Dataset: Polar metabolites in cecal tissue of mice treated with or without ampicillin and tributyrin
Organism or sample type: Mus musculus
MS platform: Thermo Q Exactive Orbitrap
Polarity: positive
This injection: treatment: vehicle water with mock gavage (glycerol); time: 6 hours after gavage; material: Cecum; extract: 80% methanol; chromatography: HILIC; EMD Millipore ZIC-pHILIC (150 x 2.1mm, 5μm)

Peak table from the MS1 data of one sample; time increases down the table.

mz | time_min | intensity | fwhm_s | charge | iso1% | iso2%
100.050 | 11.79 | 9.3e4 | 68 | - | - | -
193.974 | 11.79 | 9.3e4 | 16 | - | - | -
190.056 | 11.79 | 8.5e4 | 12 | - | - | -
126.055 | 11.79 | 8.2e4 | 70 | - | - | -
171.149 | 11.79 | 7.5e4 | 65 | - | - | -
62.060 | 11.79 | 7.4e4 | 31 | - | - | -
84.081 | 11.79 | 7.4e4 | 70 | - | - | -
142.086 | 11.79 | 7.0e4 | 25 | - | - | -
106.050 | 11.79 | 5.9e4 | 10 | - | - | -
299.124 | 11.79 | 5.6e4 | 8 | - | - | -
247.166 | 11.79 | 5.5e4 | 16 | - | - | -
124.100 | 11.79 | 5.4e4 | 23 | - | - | -
203.015 | 11.79 | 4.5e4 | 20 | - | - | -
162.076 | 11.83 | 2.3e5 | 21 | - | - | -
196.097 | 11.83 | 1.9e5 | 14 | - | - | -
111.055 | 11.83 | 9.5e4 | 74 | - | - | -
115.069 | 11.83 | 7.4e4 | 70 | - | - | -
233.113 | 11.83 | 7.1e4 | 16 | - | - | -
102.066 | 11.83 | 5.3e4 | 67 | - | - | -
98.060 | 11.83 | 5.0e4 | 67 | - | - | -
265.112 | 11.83 | 4.8e4 | 65 | - | - | -
176.128 | 11.83 | 4.7e4 | 14 | - | - | -
135.101 | 11.86 | 2.7e5 | 101 | - | - | -
192.123 | 11.86 | 1.5e5 | 20 | - | - | -
160.097 | 11.86 | 1.1e5 | 29 | - | - | -
223.108 | 11.86 | 5.6e4 | 12 | - | - | -
233.149 | 11.86 | 4.5e4 | 10 | - | - | -
115.050 | 11.86 | 4.4e4 | 29 | - | - | -
156.065 | 11.89 | 1.9e5 | 23 | - | - | -
253.122 | 11.89 | 1.1e5 | 31 | - | - | -
144.982 | 11.93 | 5.2e5 | 60 | 1 | 5 | 44
167.049 | 11.93 | 3.9e5 | 16 | - | - | -
208.060 | 11.93 | 2.9e5 | 21 | 1 | 15 | -
198.087 | 11.93 | 1.3e5 | 20 | - | - | -
156.102 | 11.93 | 1.1e5 | 70 | - | - | -
188.139 | 11.93 | 6.4e4 | 16 | - | - | -
151.061 | 11.93 | 6.0e4 | 63 | - | - | -
220.082 | 11.93 | 6.0e4 | 12 | - | - | -
205.005 | 11.93 | 4.9e4 | 12 | - | - | -
126.077 | 11.93 | 4.7e4 | 59 | - | - | -
260.074 | 11.93 | 4.7e4 | 14 | - | - | -
231.145 | 11.93 | 4.5e4 | 8 | - | - | -
137.065 | 11.96 | 5.8e4 | 18 | - | - | -
129.139 | 11.96 | 4.7e4 | 39 | - | - | -
269.150 | 11.96 | 4.4e4 | 16 | - | - | -
245.150 | 11.99 | 4.8e5 | 16 | 1 | 14 | -
129.066 | 11.99 | 3.0e5 | 18 | - | - | -
224.113 | 11.99 | 3.0e5 | 18 | - | - | -
255.134 | 11.99 | 1.6e5 | 16 | - | - | -
198.076 | 11.99 | 1.5e5 | 21 | - | - | -
150.113 | 11.99 | 1.5e5 | 74 | - | - | -
83.085 | 11.99 | 5.4e4 | 33 | - | - | -
114.055 | 12.02 | 1.1e5 | 33 | - | - | -
212.139 | 12.02 | 7.9e4 | 27 | - | - | -
96.044 | 12.02 | 7.3e4 | 67 | - | - | -
277.199 | 12.02 | 6.8e4 | 27 | - | - | -
283.105 | 12.02 | 6.4e4 | 16 | - | - | -
203.103 | 12.02 | 5.6e4 | 16 | - | - | -
216.098 | 12.02 | 5.6e4 | 14 | - | - | -
88.050 | 12.02 | 4.6e4 | 25 | - | - | -
101.107 | 12.02 | 4.5e4 | 25 | - | - | -
131.118 | 12.06 | 3.6e5 | 16 | - | - | -
201.087 | 12.06 | 2.6e5 | 18 | - | - | -
251.055 | 12.06 | 2.1e5 | 29 | - | - | -
202.107 | 12.06 | 9.7e4 | 16 | - | - | -
232.041 | 12.06 | 9.0e4 | 31 | - | - | -
187.108 | 12.06 | 6.5e4 | 20 | - | - | -
338.342 | 12.06 | 6.1e4 | 25 | - | - | -
186.076 | 12.06 | 5.9e4 | 16 | - | - | -
107.070 | 12.06 | 4.5e4 | 27 | - | - | -
86.071 | 12.06 | 4.4e4 | 35 | - | - | -
114.091 | 12.09 | 4.6e5 | 39 | - | - | -
87.044 | 12.09 | 2.7e5 | 16 | - | - | -
131.082 | 12.09 | 1.9e5 | 14 | - | - | -
218.114 | 12.09 | 1.3e5 | 16 | - | - | -
315.158 | 12.09 | 1.3e5 | 18 | - | - | -
145.100 | 12.09 | 1.3e5 | 12 | - | - | -
230.114 | 12.09 | 1.0e5 | 14 | - | - | -
89.079 | 12.09 | 1.0e5 | 39 | - | - | -
265.131 | 12.09 | 9.9e4 | 12 | - | - | -
101.115 | 12.09 | 8.3e4 | 33 | - | - | -
297.144 | 12.09 | 7.6e4 | 20 | - | - | -
214.099 | 12.09 | 7.1e4 | 27 | - | - | -
218.223 | 12.09 | 6.8e4 | 20 | - | - | -
214.119 | 12.09 | 6.1e4 | 16 | - | - | -
276.155 | 12.09 | 6.0e4 | 14 | - | - | -
270.181 | 12.09 | 5.3e4 | 10 | - | - | -
119.083 | 12.09 | 5.3e4 | 22 | - | - | -
278.212 | 12.09 | 5.0e4 | 29 | - | - | -
142.123 | 12.09 | 4.8e4 | 20 | - | - | -
445.166 | 12.09 | 5.9e4 | 22 | 1 | 19 | 65
165.055 | 12.12 | 5.2e5 | 14 | 1 | 8 | -
161.092 | 12.12 | 3.4e5 | 27 | - | - | -
205.068 | 12.12 | 2.6e5 | 14 | - | - | -
252.049 | 12.12 | 2.3e5 | 25 | - | - | -
174.085 | 12.12 | 1.9e5 | 12 | - | - | -
191.105 | 12.12 | 1.9e5 | 12 | - | - | -
172.119 | 12.12 | 1.8e5 | 10 | - | - | -
125.071 | 12.12 | 1.6e5 | 70 | - | - | -
117.102 | 12.12 | 9.9e4 | 37 | - | - | -
